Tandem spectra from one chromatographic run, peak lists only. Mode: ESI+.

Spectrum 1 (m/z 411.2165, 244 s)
66.9087|0.09
69.0071|0.11
96.0820|0.09
117.0673|0.08
123.0244|0.09
124.1129|0.09
124.9213|0.11
128.1090|0.08
136.0265|0.09
142.1233|0.80
170.1538|1.00
171.1621|0.16
206.0595|0.10
207.1036|0.08
212.0536|0.10
222.0955|0.09
225.0453|0.09
225.0811|0.11
240.0856|0.19
241.0611|0.09
247.1370|0.09
254.0663|0.29
255.0624|0.14
256.0593|0.10
282.0949|0.09
287.0353|0.09
321.1775|0.08
411.2159|0.14

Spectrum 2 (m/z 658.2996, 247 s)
50.9052|0.25
53.0589|0.23
79.0517|0.25
121.0292|0.74
121.0641|1.00
136.0800|0.22
192.9722|0.23
199.0015|0.22
240.1042|0.25
278.0764|0.21
281.0847|0.35
292.1155|0.22
293.0892|0.25
323.2282|0.21
323.3928|0.23
338.9112|0.31
348.2221|0.26
398.8608|0.22
401.1492|0.82
402.1572|0.27
472.0068|0.28
504.0371|0.27
521.2045|0.65
522.1989|0.22
538.2413|0.30
565.7568|0.22
636.0211|0.34
654.8439|0.22

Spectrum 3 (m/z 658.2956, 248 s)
121.0303|0.18
121.0683|0.36
122.0726|0.18
175.9709|0.21
229.9684|0.16
235.1280|0.21
242.1222|0.18
248.0076|0.15
260.9347|0.16
271.1372|0.16
272.1278|0.16
281.0867|0.32
282.0899|0.18
288.8996|0.16
293.1096|0.17
306.1272|0.17
347.8878|0.16
383.1547|0.19
389.1935|0.22
390.3251|0.16
398.0303|0.16
401.0578|0.18
401.1513|0.25
451.9407|0.16
456.3603|0.18
461.8230|0.17
604.1497|0.18
658.2961|1.00

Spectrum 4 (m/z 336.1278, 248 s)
60.0005|0.26
95.0780|0.18
114.0528|0.21
115.8945|0.24
130.0809|0.23
133.0256|0.18
134.0606|0.22
160.9204|0.25
179.2120|0.21
184.1236|0.27
199.1334|0.19
201.1663|0.20
202.1075|0.31
262.0966|0.24
265.1050|0.20
277.0682|0.22
278.0836|0.69
290.0984|0.19
292.0981|0.89
293.1028|0.20
304.0951|0.57
306.0665|0.54
316.0547|0.22
318.0757|0.32
319.0800|0.19
320.0910|0.82
321.0983|1.00
322.1006|0.41

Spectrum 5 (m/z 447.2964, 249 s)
59.9820|0.20
111.0189|0.27
111.0336|0.14
180.9587|0.13
196.0783|0.29
214.8946|0.08
223.1207|0.23
236.0169|0.17
245.0763|0.27
250.9153|0.21
271.1044|0.25
271.8291|0.21
284.1863|0.15
288.9706|0.22
301.9701|0.19
304.3404|0.07
323.2352|0.15
331.1698|0.12
373.1733|0.15
402.2664|0.20
426.6846|0.21
444.8689|0.12
447.2953|1.00

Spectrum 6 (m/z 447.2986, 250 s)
154.9006|0.18
162.0406|0.23
181.0871|0.24
195.0677|0.19
196.0892|0.15
197.0910|0.23
202.0677|0.20
208.1588|0.14
212.9847|0.17
223.0699|0.25
258.8777|0.18
268.0781|0.23
272.1472|0.15
272.9555|0.16
296.1566|0.20
302.7450|0.21
308.9481|0.15
313.2090|0.20
324.2267|0.23
326.9382|0.16
331.1985|0.13
331.9886|0.19
334.8450|0.24
347.2011|0.21
353.8599|0.27
365.1351|0.18
377.2286|0.26
447.2922|1.00

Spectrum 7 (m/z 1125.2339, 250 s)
151.0042|0.23
200.1315|0.20
205.0777|0.16
208.8716|0.15
209.1248|0.16
239.0073|0.18
266.9876|0.19
293.1331|0.19
491.2147|0.24
513.2336|0.19
541.3285|0.15
542.0372|0.15
550.5267|0.15
552.5459|0.19
553.1683|0.15
591.0790|0.18
591.9569|0.15
593.0778|0.88
594.0751|0.17
595.0684|1.00
596.0827|0.36
597.0786|0.69
598.0776|0.18
599.0748|0.19
676.8021|0.17
692.2413|0.20
746.6511|0.18
884.9948|0.18

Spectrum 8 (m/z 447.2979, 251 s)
100.9970|0.66
117.0715|0.53
123.1192|1.00
128.0706|0.59
145.9504|0.12
156.8936|0.59
156.9434|0.60
172.9686|0.66
207.0662|0.59
214.9148|0.34
224.0758|0.66
229.1029|0.52
236.1084|0.84
238.7704|0.48
256.1789|0.60
256.8962|0.71
262.9735|0.67
271.1632|0.59
276.7733|0.79
286.1422|0.52
297.1850|0.86
308.9020|0.66
323.2278|1.00
346.1302|0.47
363.2133|0.50
389.2442|0.34

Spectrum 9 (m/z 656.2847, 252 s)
65.0015|0.29
85.8784|0.21
107.0558|0.30
121.0644|0.35
155.9254|0.23
166.1941|0.28
197.9807|0.22
227.1370|0.22
291.8194|0.36
293.9073|0.21
295.3353|0.22
296.1119|0.24
297.1062|0.25
305.0941|0.20
322.0839|0.21
322.1144|0.47
396.8755|0.19
416.1658|1.00
417.1618|0.22
429.4185|0.34
441.3411|0.23
450.3003|0.19
472.0497|0.26
536.2170|0.90
537.2221|0.40
546.2576|0.24
584.7881|0.25
656.2760|0.89

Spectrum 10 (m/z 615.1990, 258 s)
89.1156|0.15
105.0400|0.16
106.0409|0.27
106.0663|1.00
107.0699|0.20
133.0286|0.62
133.0507|0.19
134.0593|0.40
160.0403|0.32
167.0881|0.17
222.0933|0.33
231.0899|0.16
238.0789|0.19
239.1156|0.18
247.0898|0.15
292.0573|0.17
313.0927|0.17
337.1067|0.17
354.1069|0.18
362.1216|0.17
387.9023|0.17
424.4752|0.21
429.8226|0.21
442.7259|0.17
486.3744|0.21
544.9882|0.20
571.1941|0.22
585.9675|0.15

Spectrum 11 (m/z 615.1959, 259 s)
105.0350|0.20
106.0653|1.00
114.0549|0.16
117.0501|0.12
128.0594|0.12
133.0278|0.70
133.0554|0.14
134.0366|0.17
134.0560|0.17
135.0672|0.14
137.1453|0.13
162.0737|0.13
189.0414|0.19
205.0921|0.19
219.1252|0.12
222.0942|0.33
239.1181|0.16
240.1269|0.13
245.0201|0.15
251.0792|0.14
252.1241|0.14
301.1232|0.13
322.0875|0.14
335.1329|0.13
366.0867|0.15
383.9771|0.14
462.8370|0.14
489.2232|0.15

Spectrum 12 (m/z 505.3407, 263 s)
101.9474|0.06
107.0908|0.08
130.0627|0.06
145.9553|0.06
188.9183|0.07
210.0931|0.07
238.1436|0.07
260.8897|0.09
265.1438|0.06
278.8966|0.06
278.9963|0.07
297.8100|0.06
311.9319|0.06
325.4001|0.07
357.0120|0.09
359.8493|0.06
374.8206|0.08
379.9978|0.08
421.1607|0.06
423.2709|0.06
424.2419|0.06
429.2733|0.06
431.1651|0.06
433.2919|0.09
433.4245|0.07
462.8158|0.08
486.2827|0.07
505.3342|1.00

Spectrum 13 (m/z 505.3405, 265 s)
114.0953|0.03
140.0671|0.04
172.9896|0.03
176.8722|0.04
200.0218|0.04
245.0356|0.04
251.1768|0.03
255.8955|0.03
262.8413|0.03
264.9914|0.04
268.8837|0.03
282.9562|0.04
287.1194|0.04
329.1697|0.03
344.2075|0.03
368.3444|0.03
372.1127|0.03
392.6916|0.03
406.9500|0.03
446.8732|0.03
461.4293|0.04
483.1188|0.03
484.2087|0.03
487.3232|0.03
502.4740|0.03
503.0452|0.03
503.3220|0.03
505.3348|1.00

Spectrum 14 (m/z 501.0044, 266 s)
126.0672|0.72
133.0233|0.82
158.9646|0.74
172.9398|0.68
236.0840|0.84
242.0663|0.58
265.0303|1.00
276.1313|0.88
286.1826|0.54
296.9175|0.80
317.7835|0.52
332.8741|0.94
334.8742|0.82
341.2304|0.68
350.8376|0.84
352.1884|0.78
363.3689|0.70
384.2734|0.86
411.8752|0.72
442.1818|0.78
444.8224|0.76
447.2898|0.78
498.3112|0.88

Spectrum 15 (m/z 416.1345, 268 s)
97.0325|0.29
101.0572|0.26
102.0600|0.42
105.0337|0.27
114.0019|0.31
126.0361|0.28
132.9637|0.28
132.9890|0.31
133.0275|1.00
134.0305|0.31
135.0488|0.27
143.0581|0.29
143.1009|0.32
147.0949|0.36
164.0562|0.34
170.9904|0.30
173.0699|0.33
174.0559|0.32
175.0812|0.35
187.7958|0.27
199.9601|0.29
202.1053|0.33
220.0851|0.30
234.1160|0.32
244.1115|0.42
247.0870|0.36
287.0860|0.32
389.2290|0.27

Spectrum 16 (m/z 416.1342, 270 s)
67.0553|0.13
98.0586|0.13
105.0338|0.14
106.0649|0.12
107.0744|0.13
114.0374|0.45
118.0773|0.11
132.0472|0.12
133.0285|1.00
143.0318|0.12
146.0602|0.15
164.0841|0.15
173.0656|0.14
174.0522|0.16
178.0628|0.12
194.0463|0.12
201.0664|0.12
201.0929|0.12
213.0632|0.14
214.1017|0.13
214.9267|0.12
220.0661|0.12
229.8749|0.14
259.0616|0.12
285.1232|0.14
298.0470|0.12
311.9882|0.12
322.8846|0.13

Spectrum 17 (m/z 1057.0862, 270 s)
135.0048|0.57
136.0729|1.00
154.0868|0.48
250.1938|0.31
297.0892|0.44
354.2721|0.44
405.2737|0.29
424.0206|0.30
469.1571|0.34
543.8602|0.45
547.4586|0.31
612.7359|0.48
613.1892|0.45
654.7774|0.30
671.3924|0.31
704.6973|0.29
711.9807|0.41
741.2068|0.33
760.9023|0.44
827.8881|0.35
862.9492|0.34
863.9551|0.35
919.5607|0.40
937.8961|0.27
940.1526|0.30
943.9742|0.29
944.0006|0.32
996.6818|0.27

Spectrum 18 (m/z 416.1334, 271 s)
58.9613|0.19
67.0504|0.18
105.0431|0.24
106.0713|0.22
107.0702|0.19
114.0368|0.20
116.0488|0.18
120.9952|0.20
123.0332|0.23
132.0426|0.17
133.0300|1.00
158.0600|0.33
171.0397|0.18
174.0509|0.20
177.0761|0.17
179.0737|0.18
180.0121|0.20
191.0608|0.18
201.0675|0.24
218.1805|0.19
218.9396|0.20
261.1082|0.20
268.8413|0.23
279.1049|0.17
303.1608|0.18
319.1047|0.22
343.1744|0.20
401.1971|0.20

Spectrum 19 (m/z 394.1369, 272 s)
81.0746|0.15
105.0352|0.13
106.0287|0.17
106.0686|0.30
114.0039|0.12
121.0347|0.13
126.0405|0.12
128.0504|0.17
132.0381|0.13
133.0298|1.00
134.0376|0.16
135.0325|0.15
143.1008|0.15
149.0201|0.22
160.0441|0.23
161.0643|0.14
169.0595|0.16
176.7982|0.16
177.0707|0.13
179.0654|0.13
182.1840|0.13
192.0553|0.12
213.7989|0.12
237.1149|0.27
261.0954|0.20
265.2212|0.12
384.9332|0.15
391.0685|0.16

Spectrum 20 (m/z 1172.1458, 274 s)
158.8366|0.20
175.9550|0.23
232.8689|0.37
249.1497|0.16
250.1758|0.27
251.1241|1.00
252.1237|0.28
266.1623|0.17
273.1234|0.20
347.1827|0.28
492.9854|0.20
625.8807|0.18
667.1341|0.19
720.0648|0.16
740.9737|0.26
743.8750|0.34
810.4232|0.22
838.9483|0.17
853.6494|0.26
862.9255|0.20
897.6276|0.16
926.1932|0.17
943.9913|0.40
944.9490|0.17
945.0067|0.23
951.5804|0.20
1032.7799|0.20
1056.1411|0.20

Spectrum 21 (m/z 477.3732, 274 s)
130.9745|0.13
133.0325|0.17
169.0698|0.17
172.1399|0.11
249.1591|0.12
249.8098|0.20
250.0678|0.14
250.1771|1.00
250.2126|0.12
251.1278|0.22
251.1868|0.19
257.1196|0.17
262.1158|0.14
266.1461|0.12
267.1471|0.12
285.1029|0.11
294.8532|0.16
296.2081|0.15
302.8421|0.15
303.9307|0.11
310.1172|0.15
334.9508|0.12
358.3708|0.18
393.2795|0.12
424.0942|0.16
444.9946|0.15
462.8541|0.12
475.2941|0.11

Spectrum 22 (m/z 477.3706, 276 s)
61.0735|0.11
125.8572|0.11
133.0311|0.10
136.9052|0.12
164.9928|0.10
175.0426|0.11
179.8624|0.13
217.0881|0.16
228.0917|0.12
230.0164|0.09
242.9091|0.09
249.0144|0.10
250.1761|1.00
251.1235|0.36
251.1820|0.44
252.1217|0.18
252.1839|0.13
259.9900|0.11
262.8024|0.10
292.0742|0.12
334.1387|0.09
344.8464|0.11
376.9888|0.11
389.7979|0.08
393.4608|0.12
402.8648|0.11
414.8126|0.09
475.3414|0.10

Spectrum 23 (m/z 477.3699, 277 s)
84.9036|0.02
95.8869|0.08
133.0255|0.07
146.9306|0.06
170.1454|0.07
171.0500|0.05
183.1606|0.08
203.0336|0.06
250.1307|0.08
250.1765|1.00
251.0033|0.05
251.1074|0.06
251.1389|0.06
251.1810|0.19
252.1830|0.05
257.9755|0.04
263.9006|0.05
266.0782|0.06
277.1508|0.07
278.1092|0.07
278.1324|0.03
329.1299|0.05
355.1302|0.05
358.8266|0.04
359.2490|0.07
377.2633|0.08
381.2478|0.07
475.3177|0.06

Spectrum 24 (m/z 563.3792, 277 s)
149.0904|0.17
150.8990|0.24
154.0966|0.12
185.1159|0.14
250.1727|0.44
251.1169|0.09
267.0819|0.18
272.2063|0.18
288.9467|0.19
290.1049|0.17
332.9103|0.18
333.1464|0.15
333.2081|0.14
340.8848|0.18
363.2436|0.10
366.1017|0.17
370.9617|0.15
389.2599|0.18
391.1666|0.18
392.4588|0.20
404.9449|0.18
414.0915|0.15
461.1385|0.19
478.5406|0.16
482.9131|0.21
523.5608|0.08
560.4806|0.04
563.3738|1.00

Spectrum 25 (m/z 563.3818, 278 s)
101.9494|0.09
111.0588|0.07
134.0353|0.11
138.9764|0.06
150.0008|0.05
220.9528|0.07
232.0891|0.07
250.1834|0.14
266.1462|0.08
277.7279|0.06
279.0895|0.07
297.0687|0.07
307.1209|0.06
345.3829|0.07
362.8382|0.06
366.1592|0.05
372.0054|0.06
372.6929|0.06
374.8361|0.06
413.0153|0.08
422.8120|0.06
430.2812|0.06
452.1185|0.08
454.1648|0.08
506.6633|0.09
530.8456|0.07
532.3737|0.08
563.3768|1.00

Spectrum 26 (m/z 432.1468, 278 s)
66.0050|0.23
71.9882|0.29
77.9126|0.28
80.9045|0.23
84.0968|0.23
84.9147|0.22
97.8813|0.24
101.0251|0.22
106.0410|0.56
128.0562|0.26
133.0275|1.00
134.0349|0.23
170.8524|0.25
173.0421|0.28
175.0849|0.33
188.0792|0.40
190.0800|0.22
199.0211|0.24
233.1029|0.26
252.8832|0.25
278.1261|0.40
307.1313|0.23
322.1127|0.23
323.1360|0.24
324.1304|0.29
338.1476|0.41
338.4093|0.25
357.1663|0.23

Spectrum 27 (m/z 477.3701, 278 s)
93.8709|0.11
107.9680|0.09
109.0564|0.07
126.1031|0.04
137.1337|0.12
160.9204|0.06
202.1103|0.11
221.0267|0.05
228.2032|0.06
250.1787|1.00
251.1824|0.34
252.1937|0.09
258.9228|0.06
271.9965|0.12
290.1323|0.13
305.0908|0.06
306.8001|0.07
316.2068|0.06
332.8126|0.08
336.8623|0.06
337.1327|0.10
355.2243|0.07
368.8911|0.08
375.1213|0.07
414.8577|0.06
430.2440|0.06
435.1500|0.07
475.3047|0.11

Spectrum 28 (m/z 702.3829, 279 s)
64.0248|0.40
95.0547|0.36
139.0069|0.39
166.1223|0.38
237.1067|0.39
250.1759|1.00
250.8901|0.33
251.1140|0.35
251.1766|0.36
261.0312|0.30
290.0543|0.30
357.1475|0.43
365.0518|0.36
406.1959|0.38
415.1740|0.32
424.2051|0.34
424.9433|0.35
449.4437|0.32
462.8030|0.27
519.8518|0.28
549.0805|0.27
550.2330|0.46
565.9839|0.37
574.8538|0.31
631.6251|0.40
660.3814|0.37
683.8264|0.29
688.6752|0.32

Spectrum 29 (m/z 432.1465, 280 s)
89.0218|0.14
106.0696|0.13
107.0723|0.14
114.0400|0.14
115.0433|0.14
120.0862|0.13
121.9143|0.13
132.9843|0.14
133.0297|1.00
134.0352|0.13
145.0430|0.15
147.0537|0.12
147.0948|0.23
158.0450|0.16
160.0782|0.20
164.1937|0.11
173.9910|0.13
188.0740|0.27
191.0773|0.13
201.0648|0.15
207.0377|0.13
232.9236|0.12
246.1149|0.13
248.0263|0.14
259.0729|0.17
293.1307|0.12
317.8581|0.13
345.1905|0.12

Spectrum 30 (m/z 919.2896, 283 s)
133.0285|0.43
149.9446|0.14
175.9860|0.22
177.0727|0.13
259.0848|0.18
270.0794|0.15
300.9814|0.14
304.0936|0.14
321.9264|0.20
366.9285|0.14
392.1420|0.15
417.1468|0.14
431.9468|0.21
433.9405|0.16
454.9243|0.23
484.2304|0.13
504.9842|0.14
523.9363|0.15
545.9622|0.51
565.9594|0.46
572.2745|0.14
658.0002|0.24
677.9775|0.60
678.9771|0.18
679.9500|0.20
789.9954|1.00
790.9862|0.23
808.0074|0.13

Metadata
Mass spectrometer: maXis
Sample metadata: run type: standard; dose: 10 µM; extract: methanol
Project: NIH Pharmacologically Active Library
